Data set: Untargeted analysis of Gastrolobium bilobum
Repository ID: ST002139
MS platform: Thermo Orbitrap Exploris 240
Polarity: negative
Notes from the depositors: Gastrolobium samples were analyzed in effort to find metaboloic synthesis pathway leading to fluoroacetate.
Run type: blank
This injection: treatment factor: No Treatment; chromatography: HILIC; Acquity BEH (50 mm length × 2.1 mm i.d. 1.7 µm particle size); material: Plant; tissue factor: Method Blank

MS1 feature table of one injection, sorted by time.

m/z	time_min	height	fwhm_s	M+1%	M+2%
366.984	2.28	3.5e4	1	-	-
530.866	2.29	3.6e4	4	-	-
184.984	2.29	3.4e4	3	-	-
163.025	2.30	5.2e4	5	-	-
164.929	2.30	3.4e4	2	-	-
188.888	2.30	2.6e4	1	-	-
485.842	2.30	2.5e4	2	-	-
275.906	2.30	3.8e4	1	-	-
234.872	2.30	3.5e4	1	-	-
388.874	2.30	3.9e4	3	-	-
472.834	2.31	1.2e5	5	-	-
227.059	2.31	6.9e4	2	-	-
203.074	2.31	3.8e4	4	-	-
161.045	2.31	5.2e4	3	-	-
310.931	2.31	4.0e4	2	-	-
297.985	2.31	2.5e4	1	-	-
100.905	2.31	6.0e4	2	-	-
395.894	2.31	3.7e4	2	-	-
237.871	2.31	3.6e4	2	-	-
163.986	2.31	3.3e4	3	-	-
340.836	2.32	5.4e4	4	-	-
363.877	2.32	2.7e4	1	-	-
189.858	2.32	5.1e4	5	-	-
386.841	2.32	1.4e5	4	-	-
398.886	2.32	4.5e4	2	-	-
187.861	2.32	7.9e4	4	-	-
160.842	2.32	6.6e4	5	-	-
229.009	2.32	6.2e4	3	-	-
121.039	2.32	4.5e4	2	-	-
264.882	2.32	3.2e4	2	-	-
164.836	2.32	2.7e4	2	-	-
182.999	2.33	1.4e5	2	-	-
79.018	2.33	4.6e4	3	-	-
100.905	2.33	3.9e4	1	-	-
57.249	2.33	2.7e4	1	-	-
118.993	2.33	1.9e5	1	-	-
172.868	2.33	1.5e5	4	-	-
161.046	2.33	3.3e4	2	-	-
162.839	2.33	8.1e4	4	-	-
231.924	2.33	3.7e4	2	-	-
256.921	2.33	3.7e4	2	-	-
183.006	2.33	3.3e4	1	-	-
135.043	2.33	2.9e4	2	-	-
408.823	2.33	5.0e4	7	-	-
542.822	2.33	4.7e4	5	-	-
128.878	2.33	4.4e4	2	-	-
234.872	2.33	3.5e4	1	-	-
404.846	2.34	7.3e4	4	-	-
182.980	2.34	1.3e5	5	-	-
366.985	2.34	3.9e4	2	-	-
388.874	2.34	3.2e4	1	-	-
236.759	2.34	3.5e4	5	-	-
248.887	2.34	5.5e4	4	-	-
118.993	2.35	1.9e5	21	-	-
182.999	2.35	1.3e5	1	-	-
126.881	2.35	6.7e4	4	-	-
138.907	2.35	4.1e4	2	-	-
214.880	2.35	3.0e4	1	-	-
474.834	2.35	1.0e5	2	-	-
231.924	2.35	3.9e4	3	-	-
96.020	2.35	3.7e4	3	-	-
153.900	2.35	3.6e4	2	-	-
544.819	2.35	2.7e4	1	-	-
170.871	2.35	2.1e5	4	-	-
328.904	2.35	1.6e5	10	-	-
136.910	2.35	1.3e5	3	-	-
262.912	2.35	1.0e5	1	-	-
199.887	2.35	6.6e4	3	-	-
184.984	2.35	3.7e4	1	-	-
174.865	2.35	2.9e4	2	-	-
197.890	2.36	1.9e5	3	-	-
406.847	2.36	1.1e5	3	-	-
246.988	2.36	5.1e4	1	-	-
238.870	2.36	4.6e4	1	-	-
311.169	2.36	4.1e4	3	-	-
233.936	2.36	3.5e4	2	-	-
478.830	2.36	6.7e4	1	-	-
297.985	2.36	4.6e4	7	-	-
178.904	2.36	3.9e4	3	-	-
335.891	2.36	9.3e4	2	-	-
100.905	2.36	7.8e4	2	-	-
476.833	2.36	7.7e4	4	-	-
163.914	2.36	7.0e4	2	-	-
330.829	2.36	6.2e4	2	-	-
162.893	2.36	6.0e4	5	-	-
257.914	2.36	4.2e4	1	-	-
322.887	2.36	3.7e4	3	-	-
209.919	2.37	1.4e5	3	-	-
362.875	2.37	1.3e5	3	-	-
390.840	2.37	9.1e4	2	-	-
392.837	2.37	8.1e4	2	-	-
490.786	2.37	2.0e5	1	-	-
150.935	2.37	1.2e5	2	-	-
410.842	2.37	1.2e5	2	-	-
196.922	2.37	1.2e5	2	-	-
359.845	2.37	1.1e5	1	-	-
357.850	2.37	9.9e4	2	-	-
104.929	2.37	9.6e4	1	-	-
225.897	2.37	7.4e4	2	-	-
233.930	2.37	6.7e4	1	-	-
412.839	2.37	4.8e4	1	-	-
161.894	2.37	3.6e4	2	-	-
102.934	2.37	2.1e5	2	-	-
130.940	2.37	1.4e5	1	-	-
187.889	2.37	7.4e4	5	-	-
558.773	2.37	4.8e4	1	-	-
129.936	2.37	4.0e4	1	-	-
488.789	2.37	2.0e5	1	-	-
408.847	2.37	1.7e5	2	-	-
285.909	2.37	1.6e5	2	-	-
486.789	2.37	1.2e5	2	-	-
492.781	2.37	1.2e5	1	-	-
239.903	2.37	9.3e4	1	-	-
328.830	2.37	6.6e4	4	-	-
332.826	2.37	5.3e4	2	-	-
325.862	2.37	5.1e4	2	-	-
189.889	2.37	4.4e4	3	-	-
145.931	2.37	3.3e4	1	-	-
636.718	2.37	3.2e4	1	-	-
150.916	2.37	6.9e4	1	-	-
355.849	2.37	5.6e4	2	-	-
556.776	2.37	5.2e4	2	-	-
206.973	2.37	4.5e4	2	-	-
198.922	2.37	4.2e4	2	-	-
165.929	2.37	4.0e4	1	-	-
554.777	2.37	3.8e4	1	-	-
211.915	2.38	5.9e4	2	-	-
182.974	2.38	5.2e4	2	-	-
160.893	2.38	4.1e4	4	-	-
388.842	2.38	1.3e5	5	-	-
275.880	2.38	6.0e4	2	-	-
207.931	2.38	5.4e4	2	-	-
339.860	2.38	5.1e4	2	-	-
177.092	2.38	2.9e4	1	-	-
236.871	2.38	2.6e4	2	-	-
229.008	2.38	6.6e4	1	-	-
184.890	2.38	4.9e4	2	-	-
337.862	2.38	4.3e4	4	-	-
260.916	2.39	1.9e5	5	-	-
100.905	2.39	9.2e4	1	-	-
226.909	2.39	6.1e4	3	-	-
193.927	2.39	5.3e4	1	-	-
224.909	2.39	4.5e4	2	-	-
186.888	2.39	4.4e4	2	-	-
149.937	2.39	3.7e4	1	-	-
178.815	2.39	2.8e4	1	-	-
68.996	2.39	1.4e5	3	-	-
396.891	2.39	6.6e4	4	-	-
146.035	2.39	6.3e4	1	-	-
184.984	2.39	2.7e4	2	-	-
212.882	2.39	7.9e4	2	-	-
102.902	2.39	4.2e4	5	-	-
238.870	2.39	3.4e4	2	-	-
64.946	2.39	2.5e4	2	-	-
138.860	2.40	1.1e5	7	-	-
79.018	2.40	4.7e4	1	-	-
182.998	2.40	1.6e5	1	-	-
484.790	2.40	5.2e4	5	-	-
474.834	2.40	9.1e4	4	-	-
120.032	2.40	1.9e5	3	-	-
100.905	2.40	8.7e4	1	-	-
82.029	2.40	3.1e4	1	-	-
311.169	2.41	2.6e4	2	-	-
203.074	2.41	3.3e4	3	-	-
236.759	2.41	7.6e4	4	-	-
100.905	2.42	1.0e5	1	-	-
96.970	2.42	5.4e4	6	-	-
80.002	2.42	5.1e4	4	-	-
136.910	2.42	1.4e5	3	-	-
178.815	2.42	4.7e4	2	-	-
157.872	2.42	8.3e4	5	-	-
242.944	2.42	7.1e4	3	-	-
256.921	2.43	4.3e4	2	-	-
248.960	2.43	9.8e4	5	-	-
316.948	2.43	5.6e4	4	-	-
462.878	2.43	4.2e4	4	-	-
164.836	2.43	3.0e4	3	-	-
234.761	2.43	1.7e5	6	-	-
247.960	2.43	8.5e4	5	-	-
394.891	2.43	1.9e5	5	-	-
102.902	2.43	5.9e4	10	-	-
310.931	2.43	5.4e4	3	-	-
193.927	2.43	3.8e4	2	-	-
316.874	2.43	3.7e4	1	-	-
186.888	2.43	3.4e4	1	-	-
257.919	2.44	6.6e4	3	-	-
229.937	2.44	3.9e4	1	-	-
408.823	2.44	9.5e4	4	-	-
540.821	2.44	7.2e4	3	-	-
385.845	2.44	5.2e4	4	-	-
229.006	2.44	5.1e4	2	-	-
471.837	2.44	3.9e4	1	-	-
228.979	2.45	8.6e4	6	-	-
207.051	2.45	5.6e4	6	-	-
256.955	2.45	2.9e4	1	-	-
189.931	2.45	1.8e5	5	-	-
155.874	2.45	1.2e5	4	-	-
145.942	2.45	6.2e4	3	-	-
387.842	2.45	5.4e4	3	-	-
148.919	2.45	5.1e4	2	-	-
